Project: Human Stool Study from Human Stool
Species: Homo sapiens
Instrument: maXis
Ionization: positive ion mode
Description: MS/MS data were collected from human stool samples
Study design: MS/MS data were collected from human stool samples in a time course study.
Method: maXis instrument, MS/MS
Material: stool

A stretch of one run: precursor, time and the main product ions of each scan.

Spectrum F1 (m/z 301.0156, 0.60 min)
(106.0530; 2);(107.0601; 11);(108.0682; 29);(118.0565; 2);(118.0855; 2);(132.0600; 3);(132.1013; 3);(140.0510; 2);(145.0807; 3);(152.0629; 2);(158.0694; 3);(159.0784; 5);(160.0874; 2);(168.0359; 2);(169.0623; 9);(170.0704; 6);(174.0838; 2);(180.0298; 2);(184.0739; 5);(185.0822; 46);(185.1133; 3);(185.1641; 2);(186.0895; 100);(187.0919; 12);(187.1418; 2);(188.0902; 2);(204.0321; 24);(205.0301; 5);(206.0287; 8);(219.0434; 8);(220.0502; 3);(221.0578; 66);(222.0612; 6);(223.0548; 19);(225.1260; 2);(235.1175; 3)

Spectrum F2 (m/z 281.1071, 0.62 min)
(76.0538; 4);(91.0545; 8);(110.0723; 22);(111.0752; 5);(113.1070; 5);(119.0494; 10);(120.0781; 5);(121.0633; 3);(122.0710; 15);(123.0793; 100);(124.0829; 16);(126.0358; 5);(132.1016; 4);(135.0846; 4);(136.0764; 32);(137.0825; 7);(139.0987; 3);(141.1022; 7);(149.0237; 15);(160.0465; 4);(165.0521; 4);(165.0775; 7);(166.0755; 5);(171.0843; 3);(176.1023; 6);(197.1312; 4);(204.1113; 6);(215.1359; 5);(221.1363; 4);(223.0961; 3);(235.1079; 5);(247.1134; 3);(253.1096; 5);(263.1436; 7);(279.1369; 4);(281.1071; 16)

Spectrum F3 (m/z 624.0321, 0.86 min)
(206.9699; 1);(268.9847; 1);(269.9319; 2);(288.9379; 1);(289.9435; 2);(290.9293; 1);(291.9396; 1);(309.9471; 1);(331.9562; 2);(333.9468; 2);(349.9605; 1);(353.9545; 1);(373.9637; 2);(393.9709; 5);(394.9730; 1);(413.9720; 4);(415.9745; 2);(455.9860; 3);(475.9938; 3);(477.9900; 8);(494.0021; 1);(540.0042; 14);(541.0086; 2);(558.0146; 4);(559.0181; 1);(622.0298; 100);(624.0391; 2)

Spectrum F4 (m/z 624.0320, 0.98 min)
(125.9915; 1);(168.0017; 1);(274.9295; 1);(287.9496; 1);(289.9389; 2);(291.9357; 1);(331.9524; 3);(351.9576; 2);(393.9680; 5);(413.9782; 2);(415.9706; 3);(455.9864; 4);(457.9957; 1);(475.9929; 4);(477.9877; 6);(540.0060; 14);(541.0058; 2);(558.0135; 5);(559.0289; 1);(622.0290; 100);(624.0338; 4)

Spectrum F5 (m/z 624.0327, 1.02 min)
(125.9925; 2);(186.9628; 1);(245.9366; 2);(269.9388; 1);(287.9500; 1);(289.9368; 3);(291.9447; 1);(331.9534; 2);(349.9638; 1);(351.9628; 2);(352.9486; 1);(353.9553; 1);(393.9707; 5);(411.9828; 1);(413.9774; 2);(415.9727; 3);(455.9858; 3);(456.9947; 1);(457.9860; 1);(475.9915; 2);(477.9854; 6);(540.0043; 16);(541.0089; 3);(558.0151; 5);(559.0251; 1);(622.0294; 100);(624.0326; 3)

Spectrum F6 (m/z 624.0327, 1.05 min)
(248.9856; 1);(267.9404; 1);(287.9451; 1);(289.9414; 2);(291.9391; 2);(309.9511; 1);(331.9523; 2);(333.9525; 1);(351.9618; 1);(353.9532; 2);(373.9638; 1);(393.9701; 3);(411.9761; 1);(413.9734; 2);(415.9728; 3);(455.9854; 3);(457.9831; 2);(475.9913; 4);(477.9890; 6);(495.9941; 1);(540.0048; 14);(541.0077; 2);(558.0125; 6);(622.0298; 100);(624.0342; 3)

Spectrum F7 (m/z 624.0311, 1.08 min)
(125.9918; 1);(206.9698; 1);(247.9310; 1);(269.9334; 1);(289.9400; 2);(331.9511; 3);(349.9614; 1);(351.9543; 2);(373.9645; 1);(391.9743; 1);(393.9695; 4);(413.9782; 2);(414.9817; 1);(415.9741; 2);(455.9842; 3);(475.9886; 3);(477.9884; 5);(478.9810; 1);(540.0045; 13);(541.0058; 3);(558.0164; 7);(622.0288; 100);(624.0355; 3)

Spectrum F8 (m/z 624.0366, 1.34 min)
(125.9947; 1);(287.9469; 1);(288.9312; 1);(289.9417; 1);(311.9476; 1);(329.9542; 1);(331.9522; 3);(351.9604; 2);(353.9542; 2);(391.9742; 2);(393.9709; 4);(411.9766; 1);(413.9760; 3);(415.9704; 4);(455.9857; 3);(457.9863; 2);(475.9914; 4);(477.9884; 6);(478.9796; 1);(540.0052; 17);(541.0079; 2);(558.0169; 5);(622.0287; 100);(624.0344; 3)

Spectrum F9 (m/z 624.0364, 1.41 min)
(125.9926; 1);(269.9387; 1);(274.9315; 1);(289.9424; 1);(291.9332; 1);(329.9536; 1);(331.9515; 2);(351.9586; 2);(353.9568; 1);(393.9670; 4);(394.9731; 1);(411.9802; 1);(413.9735; 3);(415.9717; 2);(455.9897; 5);(457.9861; 2);(475.9922; 3);(477.9901; 9);(478.9820; 1);(540.0044; 17);(541.0090; 3);(558.0135; 6);(559.0215; 1);(622.0291; 100);(624.0281; 3)

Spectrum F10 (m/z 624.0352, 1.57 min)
(168.0028; 1);(206.9690; 1);(287.9493; 1);(289.9423; 2);(290.9245; 1);(329.9584; 1);(331.9521; 3);(351.9576; 2);(353.9552; 1);(391.9784; 1);(393.9668; 3);(413.9777; 3);(415.9725; 3);(455.9818; 3);(475.9944; 4);(477.9900; 7);(478.0764; 1);(540.0056; 14);(541.0065; 4);(558.0171; 4);(622.0292; 100);(624.0309; 2)

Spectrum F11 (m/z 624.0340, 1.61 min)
(125.9933; 1);(245.9344; 1);(269.9345; 1);(287.9466; 1);(289.9398; 2);(290.0072; 1);(291.9387; 2);(309.9534; 1);(311.9479; 1);(331.9517; 4);(351.9572; 2);(354.9460; 1);(373.9647; 1);(391.9700; 2);(393.9673; 4);(395.9704; 1);(411.9839; 1);(413.9758; 3);(415.9678; 3);(455.9883; 5);(457.9848; 1);(475.9900; 3);(477.9873; 8);(478.9895; 2);(540.0072; 20);(541.0063; 2);(558.0137; 5);(621.9421; 1);(622.0287; 100);(624.0364; 3)

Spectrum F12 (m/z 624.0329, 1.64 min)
(168.0037; 1);(274.9341; 1);(289.9452; 1);(290.9298; 1);(331.9554; 3);(351.9603; 2);(393.9676; 2);(395.9615; 1);(413.9740; 3);(415.9728; 3);(455.9861; 3);(475.9940; 4);(477.9896; 7);(540.0035; 15);(541.0100; 2);(558.0171; 5);(559.0176; 1);(622.0297; 100);(624.0309; 3)

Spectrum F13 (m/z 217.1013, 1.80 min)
(103.0598; 11);(109.0882; 11);(109.1048; 12);(114.9808; 11);(117.0597; 10);(126.9711; 10);(127.0584; 10);(128.0529; 15);(128.9723; 9);(130.0627; 10);(133.0722; 9);(139.0726; 10);(140.0001; 15);(143.0711; 14);(144.0808; 100);(144.1104; 9);(145.0809; 12);(146.0641; 11);(152.0238; 10);(155.0600; 10);(158.9212; 9);(159.0889; 10);(166.9355; 11);(166.9560; 13);(168.9252; 9);(174.0256; 10);(175.9688; 9);(176.9319; 9);(179.1206; 9);(180.0583; 9);(187.1198; 9);(188.0890; 10);(194.9404; 14);(195.0882; 9);(203.0810; 9);(215.0796; 9)

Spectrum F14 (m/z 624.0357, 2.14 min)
(247.9351; 1);(269.9378; 2);(274.9285; 1);(289.9403; 1);(290.9251; 1);(291.9405; 1);(329.9557; 1);(331.9526; 2);(333.9466; 1);(351.9604; 2);(373.9625; 2);(393.9716; 6);(413.9753; 3);(414.9568; 1);(415.9713; 2);(455.9850; 4);(475.9930; 3);(477.9871; 6);(540.0052; 13);(541.0135; 3);(558.0135; 4);(622.0283; 100);(624.0336; 2)

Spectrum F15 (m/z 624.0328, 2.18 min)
(125.9903; 2);(168.0020; 1);(204.9726; 1);(248.9138; 2);(248.9703; 1);(267.9413; 1);(269.9388; 1);(289.9413; 2);(292.9185; 1);(309.9539; 1);(329.9607; 2);(331.9544; 4);(333.9431; 3);(351.9590; 2);(352.9436; 1);(353.9557; 1);(371.9652; 3);(391.9724; 1);(393.9677; 5);(395.9669; 1);(413.9755; 3);(415.9698; 5);(416.9515; 1);(416.9779; 1);(455.9854; 4);(457.9797; 2);(475.9940; 4);(477.9890; 7);(478.9867; 1);(540.0049; 16);(540.9991; 2);(558.0123; 5);(559.0197; 1);(621.9412; 1);(622.0282; 100);(624.0335; 4)

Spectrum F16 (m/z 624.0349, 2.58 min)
(186.9659; 1);(269.9402; 1);(274.9268; 1);(287.9452; 1);(289.9403; 2);(290.9286; 1);(291.9411; 1);(292.9280; 1);(309.9569; 1);(329.9586; 1);(330.9364; 1);(331.9503; 3);(333.9525; 1);(349.9601; 1);(351.9604; 2);(353.9627; 1);(354.9392; 1);(371.9637; 1);(373.9677; 2);(393.9692; 4);(395.9612; 2);(411.9750; 1);(413.9765; 2);(415.9727; 2);(455.9845; 4);(457.9805; 2);(475.9926; 4);(477.9865; 7);(478.9861; 1);(540.0060; 17);(541.0040; 2);(558.0159; 6);(602.0232; 1);(622.0291; 100);(624.0273; 4)

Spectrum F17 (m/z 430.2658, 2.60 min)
(103.0273; 16);(119.0486; 15);(122.0560; 13);(143.1177; 100);(154.1040; 14);(157.1011; 25);(157.1317; 23);(169.0965; 16);(171.1120; 26);(173.1271; 14);(177.9809; 15);(183.1498; 20);(185.1640; 30);(190.1087; 16);(195.0879; 16);(199.0530; 13);(200.1173; 15);(210.0685; 15);(215.1360; 18);(217.0603; 13);(224.8516; 13);(228.1325; 51);(229.1374; 16);(246.1159; 14);(247.1304; 14);(260.0934; 16);(262.1318; 13);(278.1584; 14);(287.2993; 15);(290.1432; 15);(307.0164; 17);(311.0383; 15);(313.0327; 15);(313.1927; 18);(316.1670; 14);(338.1056; 16)

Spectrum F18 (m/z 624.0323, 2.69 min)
(281.1093; 1);(289.9409; 1);(290.9247; 1);(292.9183; 1);(329.9546; 1);(331.9536; 2);(351.9607; 2);(353.9573; 1);(373.9628; 1);(393.9678; 4);(413.9756; 4);(415.9722; 3);(416.9531; 2);(455.9883; 5);(475.9943; 4);(477.9889; 8);(478.9792; 1);(494.0033; 1);(540.0066; 17);(540.0997; 2);(541.0096; 3);(558.0180; 6);(622.0294; 100);(624.0333; 4)

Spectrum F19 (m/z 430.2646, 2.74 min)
(122.0729; 16);(127.0965; 11);(129.0671; 13);(129.1043; 11);(131.9304; 11);(143.1175; 100);(143.1465; 15);(154.0994; 13);(155.0796; 17);(157.0770; 11);(157.1312; 20);(168.9240; 12);(169.0963; 13);(171.1120; 48);(171.1514; 18);(173.1064; 11);(176.9986; 11);(185.1678; 14);(199.1835; 15);(200.1020; 11);(203.1013; 19);(209.0473; 13);(215.1422; 31);(222.1165; 13);(227.0120; 12);(228.1347; 42);(229.1421; 20);(231.1275; 12);(234.0925; 12);(260.1563; 11);(270.1480; 19);(311.9087; 13);(313.2195; 16);(322.1117; 11);(347.1942; 11);(377.0245; 11)

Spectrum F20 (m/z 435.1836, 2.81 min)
(110.0700; 12);(118.0920; 16);(123.0771; 22);(136.0395; 14);(136.0782; 17);(144.0435; 12);(155.0829; 25);(159.1132; 16);(170.0548; 13);(173.1230; 20);(178.0871; 13);(191.0858; 13);(195.0686; 14);(209.0903; 12);(210.9050; 15);(214.1140; 13);(214.1476; 13);(217.1235; 14);(218.0309; 12);(221.1472; 13);(223.0695; 13);(226.0784; 12);(232.1136; 16);(237.0412; 14);(242.9146; 12);(250.1552; 13);(276.1265; 14);(287.1100; 14);(296.0202; 14);(306.8940; 13);(312.1262; 15);(323.9765; 14);(344.2186; 12);(361.1454; 27);(363.1516; 13);(435.1823; 100)

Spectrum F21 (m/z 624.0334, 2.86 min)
(254.9226; 1);(267.9419; 1);(269.9345; 2);(287.9447; 1);(289.9407; 2);(290.0027; 1);(290.9262; 1);(329.9556; 1);(331.9529; 2);(351.9588; 1);(353.9563; 1);(373.9662; 1);(393.9685; 5);(395.9601; 1);(413.9756; 3);(415.9705; 3);(455.9851; 4);(475.9948; 5);(477.9893; 8);(478.9852; 2);(540.0054; 15);(541.0108; 2);(542.0131; 1);(558.0188; 6);(622.0287; 100);(622.1641; 1);(624.0276; 2)

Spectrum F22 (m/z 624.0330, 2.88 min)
(248.9793; 1);(254.9285; 1);(267.9355; 1);(269.9380; 1);(274.9301; 1);(287.9451; 1);(289.9455; 1);(291.9392; 1);(331.9530; 2);(351.9618; 3);(352.9433; 2);(373.9646; 1);(393.9693; 4);(413.9804; 2);(415.9751; 3);(416.9574; 1);(455.9865; 5);(457.9804; 2);(475.9974; 5);(477.9894; 7);(478.9816; 1);(540.0046; 17);(541.0123; 2);(558.0174; 5);(559.0188; 1);(622.0295; 100);(624.0330; 2)

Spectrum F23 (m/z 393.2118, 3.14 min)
(103.0154; 12);(103.0557; 12);(110.0718; 14);(120.0802; 14);(124.0861; 12);(129.1055; 19);(136.0758; 22);(146.1218; 12);(169.1333; 16);(182.0820; 14);(185.1663; 23);(186.0897; 12);(193.0673; 13);(195.1033; 13);(198.9355; 12);(211.1432; 17);(218.1221; 15);(222.0855; 12);(237.1189; 15);(241.1459; 12);(260.0669; 13);(277.1302; 18);(278.1361; 18);(279.1314; 13);(295.1591; 17);(305.1424; 13);(309.1459; 12);(311.1642; 12);(312.0861; 12);(312.1709; 15);(312.9910; 12);(313.1132; 13);(327.1607; 17);(331.2013; 20);(377.1664; 13);(393.2105; 100)

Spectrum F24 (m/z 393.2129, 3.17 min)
(120.0818; 36);(127.0528; 12);(129.1021; 14);(136.0747; 28);(157.0920; 19);(165.0513; 11);(166.0506; 14);(176.0611; 13);(182.0772; 12);(185.1632; 17);(186.1648; 14);(213.1581; 15);(219.0860; 17);(239.1160; 12);(255.1156; 12);(277.1306; 20);(278.1289; 12);(279.1385; 28);(280.1381; 14);(286.1754; 12);(289.1557; 31);(307.1346; 14);(309.1526; 16);(311.1639; 12);(327.1642; 21);(329.1804; 36);(330.1757; 11);(347.1852; 17);(355.0795; 12);(370.1971; 14);(371.1577; 13);(374.1508; 11);(376.1335; 12);(387.1538; 11);(391.1810; 14);(393.2086; 100)

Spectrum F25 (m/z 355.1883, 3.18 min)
(101.0597; 9);(106.0658; 9);(120.0818; 12);(130.0654; 18);(130.0855; 14);(134.0592; 26);(136.0753; 11);(140.0556; 13);(143.1242; 9);(150.0537; 29);(152.0730; 19);(163.0870; 21);(166.0890; 9);(171.1195; 9);(184.0220; 9);(189.0759; 9);(193.0937; 9);(203.1178; 17);(207.0747; 13);(208.1263; 13);(212.1367; 9);(225.0826; 12);(226.1264; 9);(253.1225; 9);(275.1437; 11);(279.1136; 13);(280.1309; 9);(281.1295; 15);(293.1292; 11);(295.1522; 9);(307.8567; 9);(310.1745; 13);(326.2023; 9);(340.1707; 10);(340.7428; 9);(355.1864; 100)

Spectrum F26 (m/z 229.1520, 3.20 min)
(55.9604; 14);(96.9363; 12);(105.9512; 12);(110.0160; 12);(113.0092; 12);(113.9642; 14);(120.0376; 13);(121.1027; 11);(127.0494; 11);(134.0582; 23);(135.0098; 14);(135.0722; 12);(137.1058; 11);(140.0517; 13);(142.0015; 13);(142.0631; 11);(144.9682; 13);(145.9275; 20);(152.0703; 20);(153.0597; 12);(154.0660; 42);(155.0667; 18);(169.0738; 12);(181.0753; 100);(182.0792; 45);(185.9360; 15);(186.0789; 13);(187.1042; 24);(192.0240; 12);(196.0192; 12);(199.0860; 90);(201.0854; 13);(202.1189; 11);(202.8742; 11);(210.1436; 12);(213.0698; 11)

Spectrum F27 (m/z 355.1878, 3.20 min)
(109.0424; 8);(119.0834; 8);(130.0665; 11);(134.0595; 15);(137.0771; 7);(138.1365; 7);(145.0185; 8);(150.0541; 20);(152.0690; 32);(157.0745; 9);(159.1021; 7);(162.0712; 8);(163.0884; 24);(164.0688; 9);(173.1266; 7);(177.1070; 7);(194.9798; 7);(203.1107; 8);(208.1154; 10);(214.1127; 15);(225.0862; 10);(229.1072; 7);(239.0821; 9);(243.0726; 8);(250.1050; 11);(263.1122; 7);(267.1115; 7);(279.1100; 13);(281.1262; 11);(297.0313; 8);(305.2047; 7);(310.1703; 11);(318.0859; 11);(324.1692; 7);(327.1615; 8);(355.1859; 100)

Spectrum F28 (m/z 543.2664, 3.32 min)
(101.1117; 8);(110.0725; 39);(166.0574; 10);(167.0956; 11);(171.1501; 8);(183.1508; 12);(186.0933; 8);(193.0981; 9);(195.0836; 10);(196.0933; 8);(203.1047; 9);(225.1172; 9);(225.2007; 9);(226.1063; 8);(237.1366; 17);(279.1335; 100);(280.1357; 25);(292.2126; 10);(294.1602; 15);(298.1377; 12);(306.1193; 8);(318.1955; 12);(319.1696; 9);(324.1266; 12);(336.2025; 35);(337.1995; 9);(393.2256; 9);(406.2350; 9);(439.1539; 27);(476.2106; 10);(477.2171; 8);(482.2027; 10);(510.1982; 34);(511.2048; 9);(538.2233; 9);(541.2115; 11)

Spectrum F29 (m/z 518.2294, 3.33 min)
(127.0860; 8);(130.0558; 7);(148.0439; 17);(148.0639; 7);(167.0870; 9);(168.0596; 7);(176.0388; 26);(178.0461; 7);(187.1442; 9);(196.0620; 12);(199.1824; 11);(201.1213; 7);(213.1541; 8);(226.0815; 15);(229.1530; 100);(230.1548; 11);(235.1459; 7);(245.0597; 8);(249.1660; 9);(263.1307; 11);(272.0704; 13);(273.0612; 8);(279.1320; 10);(290.0801; 19);(307.1073; 7);(309.1409; 37);(321.6873; 8);(341.2271; 8);(371.1175; 7);(392.1812; 7);(410.4526; 9);(436.2140; 8);(437.2092; 9);(456.2052; 7);(501.1918; 9);(502.2222; 8)

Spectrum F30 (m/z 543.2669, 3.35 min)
(110.0726; 36);(122.0726; 5);(136.0736; 4);(143.1218; 4);(155.0775; 4);(167.0934; 6);(171.1485; 7);(187.0723; 6);(191.0734; 4);(194.0511; 5);(195.0867; 27);(199.1440; 5);(201.1044; 6);(279.1328; 100);(280.1348; 29);(286.1350; 6);(296.1389; 5);(302.0931; 4);(306.1163; 10);(318.1907; 4);(322.1476; 4);(324.1291; 5);(336.2014; 23);(337.2065; 6);(345.1430; 4);(373.1390; 7);(393.2220; 7);(405.1796; 7);(439.1531; 20);(440.1577; 9);(477.2086; 4);(482.1997; 11);(510.1943; 16);(511.1909; 5);(522.2668; 7);(538.2191; 6)

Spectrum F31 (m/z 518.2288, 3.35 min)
(120.0801; 12);(127.0861; 14);(136.0784; 25);(155.0845; 17);(157.1144; 11);(167.0881; 17);(173.1254; 16);(175.0534; 13);(176.0378; 34);(190.9980; 14);(196.0536; 13);(201.0945; 14);(201.1209; 14);(209.1278; 13);(215.1347; 15);(226.0814; 13);(226.1561; 11);(229.1526; 100);(230.1569; 14);(233.1567; 11);(245.0614; 15);(262.0857; 16);(272.0690; 23);(272.1217; 14);(278.1245; 13);(279.1392; 14);(290.0771; 18);(303.0729; 15);(309.1444; 87);(323.2187; 14);(336.1624; 11);(342.1120; 11);(343.2068; 11);(381.7131; 11);(457.0420; 11);(516.2413; 13)

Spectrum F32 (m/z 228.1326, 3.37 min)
(62.0615; 2);(107.0858; 3);(110.0620; 2);(111.0527; 2);(115.9599; 3);(120.0825; 2);(127.0566; 3);(128.0538; 3);(130.8278; 2);(133.1044; 2);(138.0932; 3);(144.9940; 2);(145.0674; 4);(146.0690; 4);(150.0842; 2);(150.1085; 2);(153.0574; 5);(154.0649; 60);(155.0668; 8);(156.0643; 4);(160.0407; 2);(169.0740; 2);(170.0578; 3);(175.2156; 2);(179.0590; 7);(180.0669; 9);(181.0755; 100);(182.0785; 12);(183.0821; 2);(184.1732; 2);(195.8720; 2);(198.8824; 2);(199.0856; 55);(200.0901; 10);(209.0712; 2);(210.0949; 2)

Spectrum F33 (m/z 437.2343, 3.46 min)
(110.0718; 35);(120.0828; 28);(127.0882; 12);(129.1032; 16);(136.0769; 18);(144.0841; 13);(149.0800; 12);(166.0849; 12);(169.1318; 14);(171.1115; 12);(173.1265; 19);(200.0922; 12);(200.1400; 17);(209.1312; 13);(212.1332; 38);(237.1240; 19);(252.0894; 13);(258.0417; 12);(267.0827; 13);(272.0496; 14);(289.0780; 17);(303.2597; 14);(314.0727; 12);(316.1638; 15);(323.1221; 14);(327.1256; 21);(347.2312; 13);(356.0277; 13);(364.1596; 13);(369.0916; 16);(389.0295; 12);(390.6556; 13);(402.1588; 14);(407.2132; 12);(427.8902; 14);(437.2354; 100)

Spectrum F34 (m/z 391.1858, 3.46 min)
(108.0856; 6);(120.0812; 16);(124.0870; 6);(129.1025; 10);(130.0670; 8);(134.0600; 8);(136.0757; 18);(141.1045; 9);(143.1186; 8);(146.0569; 9);(157.1368; 10);(159.0895; 7);(166.0948; 8);(167.0901; 9);(169.1319; 10);(185.1292; 7);(188.0685; 9);(191.1165; 7);(244.0685; 6);(249.1459; 6);(250.1062; 8);(252.0705; 6);(265.1135; 10);(269.1264; 7);(273.1206; 48);(274.1190; 16);(280.2179; 6);(281.1137; 7);(291.1330; 22);(309.1522; 7);(309.1925; 6);(311.1640; 11);(347.2386; 8);(357.1701; 6);(375.1895; 8);(391.1864; 100)

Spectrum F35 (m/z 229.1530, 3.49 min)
(97.9685; 8);(97.9901; 9);(106.0433; 7);(108.9470; 8);(111.9846; 9);(117.0618; 9);(119.0833; 11);(127.0531; 13);(127.9944; 9);(129.0680; 10);(133.1031; 8);(134.0646; 8);(140.0259; 9);(141.9968; 10);(142.0916; 8);(145.0973; 8);(145.9344; 8);(153.0587; 8);(154.0650; 50);(155.0714; 12);(158.9836; 10);(166.9868; 8);(167.1075; 7);(169.0868; 8);(169.1230; 7);(170.9685; 7);(180.0728; 14);(181.0755; 100);(182.0812; 20);(183.0956; 9);(184.1164; 7);(199.0861; 39);(200.0880; 20);(212.0729; 8);(214.0459; 8);(217.0459; 10)

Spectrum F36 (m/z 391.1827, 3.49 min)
(114.0952; 12);(120.0816; 15);(128.1077; 8);(129.1002; 9);(132.0789; 18);(132.1006; 8);(133.0653; 7);(136.0774; 39);(143.0029; 7);(169.1334; 13);(170.0613; 8);(188.0710; 11);(198.1245; 8);(215.1354; 7);(216.1253; 7);(217.1263; 8);(228.1289; 8);(229.1514; 9);(232.1137; 7);(233.1339; 9);(235.1460; 10);(245.1314; 14);(246.1238; 8);(249.1270; 9);(273.1248; 40);(273.1850; 14);(274.1258; 11);(291.1323; 40);(292.1350; 7);(293.1461; 9);(311.1631; 12);(323.1257; 8);(330.1778; 7);(365.1995; 12);(389.1905; 8);(391.1846; 100)

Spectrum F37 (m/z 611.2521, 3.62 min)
(97.0283; 9);(106.0509; 8);(120.1007; 8);(124.0892; 8);(130.0195; 10);(153.1040; 9);(156.0143; 11);(167.0921; 8);(168.1034; 8);(285.0206; 16);(295.0635; 9);(301.1104; 8);(302.0182; 9);(307.0013; 10);(308.9969; 8);(313.1703; 8);(324.1720; 8);(324.9623; 11);(325.1367; 15);(328.1134; 13);(358.9884; 14);(368.0431; 9);(368.1931; 9);(385.2473; 8);(400.2237; 8);(413.0864; 9);(417.1719; 26);(512.3161; 9);(515.1258; 10);(533.1409; 12);(537.2405; 10);(537.7521; 11);(556.2544; 8);(593.2423; 22);(594.2605; 14);(611.2494; 100)

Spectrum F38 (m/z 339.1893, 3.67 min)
(91.0604; 5);(108.0808; 7);(126.0906; 6);(129.0716; 5);(136.0740; 16);(137.0608; 6);(137.0831; 9);(141.1100; 5);(149.0533; 5);(151.0741; 14);(153.1145; 5);(162.9429; 5);(163.0393; 5);(163.0797; 8);(164.0699; 7);(164.1019; 6);(168.0364; 5);(170.0949; 5);(181.0978; 10);(181.1311; 8);(182.0832; 10);(183.1548; 5);(188.0590; 5);(191.0776; 5);(194.1159; 6);(196.0963; 100);(197.0819; 28);(198.0822; 6);(206.1175; 5);(212.1062; 5);(229.1586; 9);(243.0944; 5);(249.0927; 5);(256.0403; 8);(265.0748; 5);(282.0911; 6)

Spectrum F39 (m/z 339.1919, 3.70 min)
(92.0540; 14);(102.1356; 12);(107.0857; 12);(110.0707; 32);(120.0825; 18);(122.0737; 12);(123.0750; 12);(124.0870; 12);(129.1055; 13);(136.0778; 16);(147.1085; 12);(153.1704; 11);(159.0939; 12);(162.1024; 12);(172.0860; 13);(176.1006; 13);(180.1115; 11);(181.0982; 15);(182.1024; 18);(183.1486; 15);(195.8078; 14);(196.0960; 100);(197.0813; 43);(201.0466; 12);(211.0725; 12);(214.1182; 13);(227.1917; 12);(229.1540; 19);(233.0626; 16);(243.1502; 12);(245.0850; 12);(258.1534; 12);(260.0861; 11);(278.1123; 13);(312.1193; 12);(322.9720; 13)

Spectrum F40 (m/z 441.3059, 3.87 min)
(115.0361; 14);(120.0834; 14);(132.0735; 11);(136.0754; 21);(146.0976; 16);(155.0705; 15);(159.0957; 22);(173.1273; 20);(175.0891; 14);(183.1482; 15);(187.1456; 14);(188.0717; 13);(188.1417; 11);(189.1257; 12);(190.0897; 10);(196.1305; 11);(199.1053; 12);(204.0849; 12);(213.1585; 17);(215.1371; 100);(216.1411; 17);(217.1454; 10);(229.1541; 42);(230.1522; 15);(238.0979; 12);(243.1103; 17);(258.1159; 16);(264.0667; 14);(280.1845; 11);(291.0855; 11);(316.1540; 13);(317.1533; 27);(320.1098; 11);(355.2516; 12);(400.2223; 11);(425.1355; 12)
